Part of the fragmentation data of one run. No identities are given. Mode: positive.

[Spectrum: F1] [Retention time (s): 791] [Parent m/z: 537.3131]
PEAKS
peak 257.208 / 1219
peak 264.270 / 1796
peak 281.291 / 1455
peak 282.277 / 10000
peak 299.303 / 1599
peak 310.305 / 1757
peak 336.803 / 1638
peak 489.803 / 2136
peak 520.479 / 1219
peak 521.477 / 1586

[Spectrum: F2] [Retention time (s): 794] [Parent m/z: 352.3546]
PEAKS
peak 101.043 / 1836
peak 159.113 / 1752
peak 184.072 / 10000
peak 261.223 / 2062
peak 264.263 / 2515
peak 265.701 / 1694
peak 331.299 / 1694
peak 333.273 / 1752
peak 344.295 / 1780
peak 352.355 / 4519

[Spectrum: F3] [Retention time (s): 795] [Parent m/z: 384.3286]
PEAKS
peak 139.076 / 942
peak 161.133 / 839
peak 184.073 / 1342
peak 213.124 / 839
peak 224.109 / 813
peak 259.241 / 994
peak 265.270 / 839
peak 367.337 / 851
peak 368.328 / 1122
peak 384.326 / 10000

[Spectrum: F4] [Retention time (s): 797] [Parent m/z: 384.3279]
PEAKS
peak 132.050 / 1439
peak 151.010 / 751
peak 184.075 / 1189
peak 233.035 / 901
peak 233.229 / 801
peak 241.074 / 826
peak 282.333 / 789
peak 283.242 / 864
peak 382.312 / 1089
peak 384.327 / 10000

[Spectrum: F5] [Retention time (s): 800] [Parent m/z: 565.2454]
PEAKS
peak 111.117 / 2571
peak 211.115 / 3035
peak 251.105 / 5293
peak 282.277 / 10000
peak 299.299 / 2786
peak 310.312 / 6655
peak 425.395 / 3281
peak 447.324 / 5420
peak 448.327 / 3530
peak 521.325 / 3623

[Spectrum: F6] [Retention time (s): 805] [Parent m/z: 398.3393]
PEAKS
peak 117.077 / 1479
peak 241.102 / 1628
peak 265.280 / 1416
peak 337.978 / 1416
peak 338.301 / 3552
peak 347.991 / 1797
peak 356.313 / 10000
peak 357.323 / 1479
peak 377.994 / 4355
peak 396.294 / 1987

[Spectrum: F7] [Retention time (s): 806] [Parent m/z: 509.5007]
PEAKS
peak 226.213 / 2266
peak 253.263 / 2397
peak 254.247 / 5693
peak 256.261 / 2378
peak 282.277 / 10000
peak 299.309 / 3633
peak 310.304 / 2285
peak 471.792 / 3577
peak 489.802 / 2173
peak 509.501 / 4663

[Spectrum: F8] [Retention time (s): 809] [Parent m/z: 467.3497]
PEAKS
peak 173.059 / 2222
peak 187.076 / 3699
peak 199.073 / 2480
peak 211.104 / 2299
peak 239.103 / 2588
peak 437.341 / 2496
peak 447.325 / 2390
peak 449.339 / 6699
peak 465.337 / 2847
peak 467.349 / 10000

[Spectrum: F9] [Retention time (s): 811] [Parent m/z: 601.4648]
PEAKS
peak 180.000 / 1646
peak 180.978 / 1515
peak 197.008 / 2815
peak 213.001 / 2186
peak 228.999 / 2316
peak 240.242 / 1450
peak 265.117 / 1559
peak 322.289 / 1602
peak 447.323 / 1580
peak 601.465 / 10000

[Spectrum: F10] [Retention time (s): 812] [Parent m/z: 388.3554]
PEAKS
peak 105.069 / 3970
peak 122.093 / 1747
peak 173.004 / 1153
peak 225.039 / 1054
peak 236.125 / 1054
peak 282.259 / 972
peak 304.096 / 1054
peak 384.877 / 1054
peak 386.107 / 1087
peak 388.355 / 10000

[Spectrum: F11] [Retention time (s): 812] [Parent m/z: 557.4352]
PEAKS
peak 117.092 / 1437
peak 121.104 / 1262
peak 177.126 / 1572
peak 197.064 / 2330
peak 259.202 / 1340
peak 298.342 / 1321
peak 311.292 / 1689
peak 435.301 / 1592
peak 476.021 / 1437
peak 557.434 / 10000

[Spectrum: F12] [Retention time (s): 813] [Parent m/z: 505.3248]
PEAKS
peak 134.960 / 1322
peak 183.210 / 4358
peak 187.071 / 1992
peak 204.165 / 1282
peak 396.013 / 1342
peak 418.997 / 1381
peak 447.393 / 1676
peak 488.387 / 1301
peak 491.430 / 1794
peak 505.325 / 10000

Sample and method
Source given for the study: mixed oral bacterial isolates
Mass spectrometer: maXis
This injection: medium: SHI medium with sucrose; material: biofilm extract
Dataset: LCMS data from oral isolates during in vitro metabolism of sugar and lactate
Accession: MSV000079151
